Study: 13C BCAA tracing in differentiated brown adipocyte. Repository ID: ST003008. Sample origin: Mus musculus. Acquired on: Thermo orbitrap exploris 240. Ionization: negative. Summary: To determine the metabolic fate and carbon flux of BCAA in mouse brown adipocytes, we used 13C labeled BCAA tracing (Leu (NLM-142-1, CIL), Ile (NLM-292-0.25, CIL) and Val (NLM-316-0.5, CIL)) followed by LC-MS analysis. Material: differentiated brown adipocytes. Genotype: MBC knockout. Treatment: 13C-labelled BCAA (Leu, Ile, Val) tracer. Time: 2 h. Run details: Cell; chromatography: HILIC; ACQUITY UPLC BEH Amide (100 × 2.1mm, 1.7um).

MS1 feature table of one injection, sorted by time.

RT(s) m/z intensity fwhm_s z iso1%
218 137.0357 9.2e4 3 - -
218 305.0825 9.2e4 3 - -
218 194.9061 9.0e4 4 - -
218 131.0350 8.9e4 14 - -
218 160.9354 8.2e4 5 - -
218 202.1081 7.6e4 5 - -
218 160.9076 7.3e4 9 - -
218 157.0619 6.8e4 14 - -
218 287.0906 6.8e4 5 - -
218 192.0303 6.1e4 33 - -
219 190.0371 8.6e5 12 1 7
219 134.8947 6.8e5 6 - -
219 365.0147 6.4e5 3 - -
219 99.0281 5.8e5 3 - -
219 169.8337 3.3e5 8 - -
219 323.0403 3.1e5 4 - -
219 358.1270 2.7e5 7 - -
219 258.0555 2.6e5 6 - -
219 290.0632 2.5e5 6 - -
219 283.2644 2.5e5 54 1 21
219 136.8917 1.9e5 5 - -
219 287.0635 1.8e5 10 - -
219 329.0387 1.7e5 2 - -
219 171.8887 1.3e5 4 - -
219 462.2991 1.2e5 6 - -
219 251.0802 1.1e5 7 - -
219 325.0373 1.0e5 4 - -
219 152.8837 9.4e4 3 - -
219 128.9992 9.4e4 3 - -
219 558.3342 9.2e4 7 1 35
219 360.1241 9.2e4 7 - -
219 223.0289 8.6e4 2 - -
219 223.0218 8.6e4 7 - -
219 173.8856 8.5e4 4 - -
219 323.0227 8.1e4 3 - -
219 135.8948 7.1e4 5 - -
219 256.0400 7.0e4 6 - -
219 245.0798 6.7e4 7 - -
219 281.2488 6.5e4 20 - -
219 186.0773 6.2e4 32 - -
220 436.2833 7.7e5 5 1 22
220 111.0201 7.2e5 28 1 6
220 119.9470 6.8e5 12 - -
220 129.0558 5.9e5 4 - -
220 255.2331 5.4e5 53 1 17
220 159.0299 2.3e5 4 - -
220 121.9441 2.1e5 12 - -
220 350.0586 1.7e5 20 - -
220 137.9867 1.3e5 4 - -
220 171.8319 1.1e5 6 - -
220 198.9077 7.6e4 6 - -
220 85.0295 7.0e4 33 - -
220 179.9027 6.1e4 5 - -
221 240.0362 8.5e5 7 1 6
221 155.0018 6.3e5 45 - -
221 121.0692 3.5e5 5 - -
221 237.0617 2.6e5 7 1 9
221 202.0851 2.1e5 12 - -
221 129.0194 2.0e5 7 - -
221 204.0756 1.2e5 4 - -
221 190.0258 6.3e4 26 - -
221 177.0405 3.3e5 8 1 7
221 392.0338 2.4e5 9 - -
221 582.3783 2.3e5 5 1 40
221 253.0328 1.5e5 27 - -
221 106.0411 1.3e5 34 - -
221 109.0408 1.1e5 40 - -
221 160.0440 9.6e4 3 - -
221 585.3528 8.2e4 4 - -
221 101.0348 6.5e4 23 - -
221 99.0085 6.5e4 6 - -
221 300.1205 6.3e4 4 - -
222 385.1462 2.1e5 7 1 13
222 580.3625 1.4e5 7 - -
222 382.1717 1.1e5 7 - -
222 204.9245 7.2e4 12 - -
223 74.0247 1.8e5 4 - -
223 162.9399 8.3e4 14 - -
223 275.1251 8.2e4 7 - -
223 261.0552 7.7e4 18 - -
223 243.1116 7.0e4 5 - -
224 340.0268 7.1e4 6 - -
225 228.0434 3.8e5 5 1 13
225 250.0254 3.3e5 4 1 10
225 255.0624 3.1e5 5 - -
225 277.0444 2.9e5 4 1 10
225 157.0367 2.7e5 4 - -
225 530.3023 1.8e5 11 - -
225 385.1401 1.5e5 3 - -
225 370.1140 1.3e5 4 - -
225 166.0146 9.3e4 47 - -
226 554.3468 8.5e5 6 1 29
226 274.0701 2.9e5 11 1 11
226 223.0824 2.0e5 7 - -
226 557.3213 2.0e5 8 1 30
226 480.3097 1.6e5 7 - -
226 199.0379 8.0e4 7 - -
226 395.0335 6.3e4 7 - -
226 182.9886 1.1e5 46 - -
227 181.0507 7.2e5 5 1 9
227 103.0401 2.2e5 6 - -
227 163.0513 1.4e5 6 - -
228 281.1711 1.8e5 3 - -
229 464.3148 1.3e5 4 - -
229 201.0671 1.0e5 8 - -
229 261.1096 8.3e4 8 - -
230 202.0729 1.6e5 17 - -
230 178.0505 1.3e5 3 - -
231 462.2991 6.2e5 4 1 26
231 132.0295 2.2e5 8 - -
231 450.2991 1.2e5 4 - -
231 206.0207 6.8e4 23 - -
231 301.0891 3.1e5 8 1 10
231 179.0381 1.1e5 17 - -
231 276.0672 8.7e4 7 - -
231 238.0933 7.0e4 8 - -
232 346.0459 1.8e5 18 1 13
232 521.2612 1.6e5 3 - -
232 474.0760 1.4e5 9 - -
232 499.2792 1.2e5 3 - -
232 257.0435 1.2e5 10 1 17
232 602.3468 1.0e5 3 - -
232 494.2422 9.6e4 3 - -
232 350.0408 7.0e4 10 - -
232 185.0567 6.1e4 6 - -
233 585.3525 2.0e5 3 - -
233 284.0625 1.9e5 10 - -
233 283.0508 1.2e5 16 1 14
233 356.1031 1.0e5 31 1 17
233 359.0776 7.0e4 26 - -
233 164.1024 6.4e4 8 - -
234 580.3626 7.0e5 3 1 31
234 422.2676 2.0e5 3 - -
234 139.9846 1.9e5 4 - -
234 412.1572 1.2e5 8 - -
234 583.3371 1.2e5 3 - -
234 224.9622 1.1e5 4 - -
234 434.2675 9.5e4 3 - -
234 556.3151 9.1e4 7 - -
234 193.1096 8.5e4 3 - -
234 353.0583 7.1e4 9 - -
235 568.3626 2.5e5 4 1 30
236 117.0104 1.7e5 3 - -
236 566.3468 1.1e5 4 - -
236 255.0472 9.1e4 26 - -
236 171.8318 6.1e4 7 - -
236 557.3211 5.8e5 3 1 26
236 530.3023 5.1e5 3 1 25
236 176.0387 3.6e5 4 - -
236 202.0737 1.6e5 7 - -
236 319.0276 9.1e4 15 - -
236 225.0517 7.7e4 19 - -
236 537.3314 6.2e4 2 - -
237 286.0505 1.7e5 9 1 14
237 500.2785 1.7e5 3 - -
238 480.3097 7.0e5 3 1 25
238 540.3311 4.6e5 4 1 28
238 555.3055 1.7e5 3 - -
238 342.1303 1.6e5 6 - -
238 528.2865 1.3e5 3 1 33
238 543.3055 1.1e5 3 - -
238 102.0278 9.8e4 34 - -
238 177.9993 7.1e4 13 - -
239 478.2941 7.3e5 3 1 25
239 190.0544 2.3e5 3 - -
240 466.2940 3.5e5 3 1 25
240 122.0725 2.5e5 5 - -
240 117.0558 1.5e5 5 - -
240 540.3673 9.4e4 3 - -
241 464.2783 1.6e5 3 - -
241 526.3153 1.4e5 4 - -
241 180.0336 9.6e4 4 - -
241 133.0507 1.6e5 6 - -
241 537.2563 1.2e5 3 - -
241 215.0328 7.6e4 8 - -
241 464.3146 6.9e4 3 - -
241 100.0212 6.8e4 44 - -
242 485.0921 2.2e5 5 1 24
242 103.0311 1.9e5 21 - -
242 191.0497 6.3e4 12 - -
243 101.0244 8.9e5 34 - -
243 224.0678 2.4e5 13 1 10
243 104.0345 1.4e5 5 - -
243 438.2627 1.1e5 3 - -
243 535.2404 8.3e4 3 - -
243 321.0513 7.4e4 3 - -
244 438.2989 2.4e5 4 1 21
246 197.0430 6.9e5 25 1 6
246 325.0892 4.7e5 8 1 10
246 298.0701 1.2e5 8 1 13
246 223.0824 1.2e5 6 - -
246 135.0506 1.1e5 26 - -
246 225.9267 1.6e5 35 - -
247 179.0381 1.0e5 17 - -
247 448.3069 6.8e4 7 1 27
249 214.0219 1.8e5 4 - -
250 110.9758 8.4e5 3 - -
250 80.9652 6.6e5 3 - -
250 165.9428 2.6e5 3 - -
250 195.9534 2.3e5 3 - -
250 226.0834 1.7e5 5 - -
250 244.9408 1.7e5 3 - -
250 258.0555 1.4e5 9 1 10
250 321.0513 1.1e5 6 - -
250 286.1047 8.9e4 6 - -
250 190.8594 8.8e4 28 - -
250 262.0602 7.3e4 4 - -
250 168.9344 6.9e4 3 - -
251 182.9301 3.2e5 14 1 11
251 170.0239 1.9e5 19 1 7
251 167.8367 1.4e5 20 - -
251 165.8373 1.0e5 21 - -
251 144.0303 8.7e4 3 - -
252 176.9811 8.9e4 24 - -
252 210.0174 8.0e4 12 - -
253 217.0031 6.2e5 35 - -
253 186.1136 1.1e5 5 - -
253 206.9745 7.3e4 33 - -
255 272.0349 7.4e4 7 - -
256 261.0748 9.6e4 5 - -
256 155.9112 7.3e4 10 - -
257 225.0980 6.8e4 6 - -
257 267.0736 6.0e5 5 1 8
257 132.0295 1.6e5 12 - -
257 330.0695 1.1e5 5 - -
257 285.1193 1.1e5 5 - -
257 303.0504 8.7e4 5 - -
257 288.0939 7.2e4 5 - -
258 217.0031 7.0e5 5 - -
260 172.9579 1.6e5 39 - -
261 217.0031 7.6e5 3 1 6
261 283.0288 9.1e4 12 - -
261 174.9925 8.3e4 22 - -
261 299.0065 8.2e4 21 - -
261 204.0000 7.6e4 13 - -
261 236.9923 7.4e4 36 - -
262 143.9915 7.0e4 26 - -
263 216.9903 2.0e5 4 - -
264 189.0576 6.5e5 4 - -
264 189.0487 5.9e5 4 1 23
264 307.0350 3.6e5 5 - -
264 288.9862 3.1e5 5 - -
264 291.0574 2.5e5 6 - -
264 277.0243 2.0e5 9 - -
264 244.0263 2.0e5 3 - -
264 192.9983 1.3e5 4 - -
264 224.0791 1.1e5 8 - -
264 243.9681 1.0e5 4 - -
264 146.9831 8.9e4 9 - -
264 272.0197 8.9e4 6 - -
264 287.9899 8.7e4 4 - -
264 211.0089 8.5e4 6 - -
264 270.9756 8.3e4 5 - -
264 114.0243 7.9e4 4 - -
264 234.0108 7.7e4 9 - -
264 185.0124 7.4e4 4 - -
265 203.0742 8.1e5 6 - -
265 203.0859 5.3e5 5 - -
265 203.0867 4.9e5 5 - -
265 189.0462 4.6e5 5 1 18
265 115.0208 3.7e5 5 - -
265 71.0139 3.2e5 7 - -
265 217.0120 2.8e5 6 - -
265 488.0916 1.6e5 7 - -
265 787.2843 1.5e5 4 - -
265 313.0519 1.2e5 4 - -
265 293.0336 1.1e5 4 - -
265 202.9773 1.1e5 3 - -
265 114.0197 1.0e5 34 - -
265 146.9636 8.8e4 7 - -
265 198.9078 8.5e4 8 - -
265 491.0147 7.8e4 9 - -
265 331.0332 7.3e4 5 - -
265 298.0702 6.5e4 5 - -
265 279.9734 6.5e4 5 - -
266 512.3360 4.7e5 3 1 22
266 119.9470 3.1e5 7 - -
266 134.8947 2.6e5 5 - -
266 174.0021 1.7e5 9 - -
266 179.0381 1.2e5 18 - -
266 349.0998 7.4e4 13 - -
266 228.0284 7.2e4 4 - -
266 155.0099 7.0e4 4 - -
266 389.0374 6.2e4 7 - -
267 171.0275 5.3e5 9 - -
267 261.0468 2.7e5 9 - -
267 188.0613 1.6e5 9 - -
267 202.0925 1.3e5 7 - -
267 179.9556 6.7e4 34 - -
267 477.0756 6.5e4 6 - -
268 247.0137 2.4e5 10 - -
268 249.9883 6.6e4 9 - -
269 202.0736 3.1e5 5 - -
269 133.0315 8.5e4 11 - -
269 116.0071 2.9e5 9 - -
269 231.0362 1.8e5 15 - -
269 171.0150 6.8e4 13 - -
270 117.0104 1.8e5 9 - -
270 484.3046 6.4e4 3 - -
271 188.0454 5.3e5 4 - -
271 176.0023 6.3e4 5 - -
272 119.9470 3.2e5 13 - -
272 244.0263 8.7e4 5 - -
272 127.0014 7.9e4 5 - -
272 167.8367 7.0e4 2 - -
272 202.9873 6.3e4 4 - -
273 216.9902 2.1e5 6 - -
273 214.0156 2.1e5 6 - -
273 189.9711 1.3e5 5 - -
273 165.9815 1.2e5 4 - -
273 290.0019 9.8e4 7 - -
273 274.0244 9.1e4 8 - -
273 287.0144 7.8e4 3 - -
274 189.0405 9.5e4 3 - -
275 284.0625 6.1e5 8 1 8
275 257.0435 2.2e5 8 - -
276 259.0404 7.3e4 9 - -
278 73.0295 3.1e5 36 - -
278 76.0396 1.7e5 3 - -
278 106.0502 7.5e4 3 - -
278 205.0711 6.9e4 4 - -
278 273.0665 6.9e4 5 - -
279 117.0104 1.3e5 12 - -
279 526.1657 3.0e5 8 1 31
279 251.0747 1.2e5 18 - -
279 599.3213 1.0e5 5 1 34
279 129.0306 7.5e4 37 - -
281 597.3051 2.0e5 5 1 27
281 124.9841 1.5e5 19 - -
282 192.9586 1.2e5 15 - -
283 242.0784 2.3e5 5 1 9
283 176.9811 9.2e4 15 - -
283 170.8333 8.0e4 20 - -
283 163.8403 7.3e4 8 - -
283 165.8373 7.1e4 4 - -
283 168.8362 6.2e4 50 - -
284 571.2895 1.1e5 4 1 27
284 283.0288 1.5e5 21 - -
284 299.0065 1.3e5 22 - -
285 186.0456 2.8e5 3 - -
285 243.0623 1.5e5 4 - -
285 569.2736 8.5e4 4 - -
286 155.0018 5.7e5 24 - -
286 204.0000 8.0e4 23 - -
286 236.9924 7.2e4 17 - -
288 318.1045 7.7e4 7 - -
289 88.0040 1.5e5 3 - -
289 144.0303 7.9e4 9 - -
289 187.0096 6.5e4 13 - -
290 305.0564 2.9e5 14 - -
290 368.0515 2.2e5 6 1 9
290 194.9060 1.6e5 6 - -
290 328.2133 9.2e4 4 1 18
291 99.0064 1.2e5 13 - -
291 181.0095 6.6e4 8 - -
294 116.9725 8.8e4 24 - -
295 187.0420 2.5e5 6 - -
295 341.0834 9.8e4 8 - -
296 163.0717 4.0e5 3 1 15
296 160.0616 2.7e5 4 - -
296 209.9491 2.6e5 7 1 15
296 190.0722 1.2e5 2 - -
296 526.1654 7.2e4 5 - -
296 180.0415 6.9e4 4 - -
296 404.0640 6.5e4 7 - -
297 87.0200 8.2e5 6 - -
297 246.0749 5.4e5 5 1 10
297 322.0612 2.6e5 6 1 17
297 150.0157 2.3e5 6 - -
297 306.0836 2.3e5 7 1 13
297 204.0641 1.6e5 4 - -
297 103.0037 1.4e5 6 - -
297 275.0346 1.2e5 5 - -
297 256.0941 1.2e5 5 - -
297 249.0493 1.1e5 7 - -
297 260.0596 9.7e4 4 - -
297 262.0488 9.2e4 5 - -
297 411.1411 8.4e4 4 - -
297 388.0862 8.1e4 7 - -
297 325.0892 7.9e4 13 - -
297 148.0486 6.9e4 4 - -
297 328.0782 6.5e4 7 - -
298 202.0726 3.0e5 6 - -
298 294.0404 2.5e5 6 1 14
298 114.9363 2.5e5 15 - -
298 261.0413 2.3e5 4 - -
298 288.0604 2.1e5 4 - -
298 213.0517 1.9e5 9 - -
298 336.0623 1.8e5 10 - -
298 224.0677 1.6e5 6 - -
298 351.1322 1.6e5 4 - -
298 390.1433 1.5e5 3 - -
298 319.0898 1.2e5 5 - -
298 195.0412 1.0e5 6 - -
298 116.9345 1.0e5 15 - -
298 222.0304 1.0e5 7 - -
298 154.0891 8.8e4 4 - -
298 170.1094 8.2e4 3 - -
298 357.0354 8.1e4 7 - -
298 263.0384 8.1e4 3 - -
